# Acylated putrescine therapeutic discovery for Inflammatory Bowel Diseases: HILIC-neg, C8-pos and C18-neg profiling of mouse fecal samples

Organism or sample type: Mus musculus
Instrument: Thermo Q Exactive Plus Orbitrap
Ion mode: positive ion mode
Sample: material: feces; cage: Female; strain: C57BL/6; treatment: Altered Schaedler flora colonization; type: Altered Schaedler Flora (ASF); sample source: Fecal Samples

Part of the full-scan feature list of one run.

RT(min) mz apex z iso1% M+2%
5.29 416.240 7.0e5 - - -
5.30 371.296 7.3e5 - - -
5.30 511.360 4.1e5 - - -
5.30 289.274 3.6e5 - - -
5.30 283.283 3.4e5 - - -
5.31 539.038 5.8e5 - - -
5.31 724.513 3.9e5 - - -
5.31 551.212 3.7e5 - - -
5.31 356.353 3.7e5 - - -
5.31 279.159 2.9e5 - - -
5.32 387.326 1.0e6 - - -
5.32 726.604 7.4e5 - - -
5.32 480.316 7.3e5 - - -
5.32 497.240 4.8e5 - - -
5.32 483.224 8.0e5 - - -
5.32 526.314 4.2e5 - - -
5.32 703.002 4.0e5 - - -
5.32 364.342 3.2e5 - - -
5.32 284.267 2.4e5 - - -
5.32 479.320 2.4e5 - - -
5.33 672.526 8.2e5 1 51 -
5.33 414.322 3.5e5 - - -
5.33 799.038 3.4e5 - - -
5.33 358.285 3.3e5 - - -
5.33 677.553 2.2e5 - - -
5.33 752.620 2.0e5 - - -
5.33 389.326 1.1e6 - - -
5.33 489.020 4.3e5 3 64 -
5.33 447.270 2.0e5 - - -
5.34 716.550 1.1e6 - - -
5.34 711.593 1.0e6 - - -
5.34 738.607 4.5e5 - - -
5.34 441.253 3.2e5 - - -
5.34 283.263 9.1e5 - - -
5.34 393.336 7.6e5 1 27 -
5.34 397.273 4.4e5 - - -
5.34 658.976 3.8e5 2 49 -
5.34 485.272 3.6e5 - - -
5.34 578.437 2.5e5 2 66 -
5.34 340.393 2.2e5 - - -
5.34 733.520 1.9e5 - - -
5.35 496.421 1.1e6 - - -
5.35 395.256 7.6e5 - - -
5.35 414.339 6.6e5 1 29 -
5.35 330.337 6.0e5 - - -
5.35 680.989 5.3e5 2 57 -
5.35 735.577 5.1e5 1 56 -
5.35 423.289 4.2e5 - - -
5.35 553.380 3.9e5 3 70 -
5.35 474.344 2.8e5 - - -
5.35 747.029 2.6e5 - - -
5.35 413.343 2.2e5 - - -
5.35 332.314 2.1e5 - - -
5.35 979.751 2.0e5 - - -
5.35 391.342 2.0e5 - - -
5.35 506.361 6.7e5 1 28 -
5.35 353.248 6.5e5 - - -
5.35 743.562 5.4e5 1 40 -
5.35 702.500 5.0e5 - - -
5.35 725.014 3.5e5 2 63 -
5.35 303.289 2.7e5 - - -
5.35 592.365 2.5e5 - - -
5.35 636.461 2.5e5 - - -
5.35 597.521 2.0e5 - - -
5.36 400.323 1.0e6 1 30 -
5.36 452.395 8.7e5 1 29 -
5.36 347.277 5.7e5 - - -
5.36 467.280 4.7e5 - - -
5.36 399.327 3.1e5 - - -
5.36 372.348 2.6e5 - - -
5.36 486.295 1.9e5 - - -
5.36 658.474 5.2e5 - - -
5.36 568.055 3.0e5 - - -
5.36 579.510 2.0e5 - - -
5.36 420.332 1.9e5 - - -
5.37 355.284 2.2e5 - - -
5.37 547.704 2.0e5 - - -
5.37 680.487 4.9e5 - - -
5.37 258.206 4.7e5 - - -
5.37 636.962 2.1e5 - - -
5.37 568.724 2.0e5 - - -
5.37 753.617 6.2e5 1 48 -
5.37 508.377 6.1e5 1 28 -
5.37 385.346 4.4e5 1 22 -
5.37 351.230 4.3e5 1 31 -
5.37 427.390 3.3e5 - - -
5.37 951.694 2.1e5 - - -
5.38 323.277 9.1e5 1 13 -
5.38 649.472 7.4e5 1 44 -
5.38 378.267 6.3e5 - - -
5.38 656.492 4.2e5 1 32 -
5.38 389.306 4.1e5 - - -
5.38 365.201 2.8e5 - - -
5.38 438.394 1.9e5 - - -
5.38 443.351 2.3e5 - - -
5.39 627.434 5.7e5 1 52 -
5.39 257.267 5.3e5 - - -
5.39 337.205 2.9e5 - - -
5.39 655.489 9.4e5 - - -
5.39 622.420 8.7e5 1 19 -
5.39 393.278 7.0e5 1 23 -
5.39 405.278 6.4e5 1 22 -
5.39 923.639 5.0e5 1 68 19
5.39 917.622 4.0e5 1 73 -
5.39 270.279 3.5e5 - - -
5.39 349.212 3.5e5 1 23 -
5.39 263.237 2.5e5 - - -
5.39 285.243 2.4e5 - - -
5.39 683.387 2.3e5 1 37 -
5.39 329.247 2.1e5 - - -
5.40 480.405 6.5e5 1 50 -
5.40 943.716 5.5e5 1 50 24
5.40 486.364 4.3e5 - - -
5.40 337.168 3.7e5 1 24 55
5.40 379.216 8.3e5 1 19 -
5.40 378.232 3.4e5 1 31 -
5.40 423.326 2.6e5 - - -
5.40 351.221 2.6e5 - - -
5.40 739.534 2.6e5 - - -
5.40 419.293 1.9e5 - - -
5.41 337.329 3.2e5 - - -
5.41 689.404 2.7e5 - - -
5.41 538.035 2.4e5 - - -
5.41 428.316 7.1e5 1 31 -
5.41 432.384 4.0e5 1 34 -
5.42 393.199 3.3e5 1 26 -
5.42 401.198 3.3e5 - - -
5.42 537.700 3.1e5 - - -
5.42 459.347 2.5e5 - - -
5.42 421.306 2.5e5 - - -
5.42 761.550 2.3e5 1 51 -
5.43 783.564 2.1e5 2 68 -
5.43 806.046 2.1e5 2 67 -
5.43 387.182 8.9e5 1 21 -
5.43 457.331 2.5e5 1 27 -
5.44 527.380 2.7e5 - - -
5.44 247.133 2.4e5 - - -
5.45 316.321 6.6e5 - - -
5.45 504.306 3.7e5 1 25 -
5.46 305.247 1.1e6 1 24 -
5.46 394.295 4.3e5 - - -
5.46 308.295 4.3e5 - - -
5.46 273.258 3.3e5 - - -
5.46 558.386 2.8e5 - - -
5.46 552.710 2.2e5 3 75 -
5.47 740.038 1.9e5 - - -
5.47 455.170 2.5e5 - - -
5.47 300.290 1.9e5 - - -
5.48 385.235 1.0e6 1 25 -
5.48 558.051 3.4e5 1 29 -
5.48 558.720 2.1e5 - - -
5.48 394.330 2.2e5 1 31 -
5.49 552.376 2.4e5 1 31 -
5.50 537.718 2.3e5 3 90 -
5.51 252.046 2.2e5 - - -
5.51 572.727 3.2e5 1 22 -
5.51 573.395 1.9e5 - - -
5.52 731.521 3.0e5 1 39 -
5.52 523.043 2.8e5 3 87 -
5.52 775.547 2.0e5 2 82 -
5.52 508.367 3.0e5 3 75 -
5.52 753.534 2.7e5 1 45 -
5.53 573.061 3.0e5 - - -
5.54 607.458 2.6e5 2 62 -
5.54 288.922 2.3e5 - - -
5.54 296.220 6.8e5 - - -
5.54 250.178 3.7e5 1 17 -
5.54 732.023 2.9e5 - - -
5.54 348.290 2.2e5 1 27 -
5.54 445.383 2.0e5 - - -
5.54 754.036 2.0e5 2 60 -
5.54 697.560 1.1e6 - - -
5.54 739.501 7.8e5 1 54 16
5.54 424.283 6.1e5 1 28 -
5.54 709.509 3.5e5 2 76 -
5.54 587.402 2.8e5 3 108 -
5.55 458.399 4.9e5 1 34 -
5.55 253.253 3.7e5 1 25 -
5.55 479.017 2.0e5 3 64 -
5.56 383.256 1.1e6 1 21 6
5.56 711.575 9.3e5 1 43 12
5.56 376.342 8.8e5 1 26 -
5.56 698.563 4.4e5 1 31 -
5.56 249.185 4.1e5 1 20 -
5.56 402.338 3.5e5 1 24 -
5.57 356.280 3.7e5 1 29 -
5.57 687.495 2.7e5 2 79 -
5.57 494.421 2.5e5 1 30 -
5.58 665.482 2.0e5 - - -
5.58 557.382 2.4e5 - - -
5.58 761.483 2.2e5 - - -
5.59 393.278 4.4e5 1 24 -
5.60 435.270 2.7e5 1 18 -
5.60 307.261 2.4e5 - - -
5.60 557.048 2.9e5 - - -
5.61 412.379 3.7e5 1 34 -
5.61 363.182 1.1e6 - - -
5.61 295.195 9.6e5 1 20 -
5.61 355.216 7.9e5 1 20 -
5.61 379.263 6.4e5 1 23 -
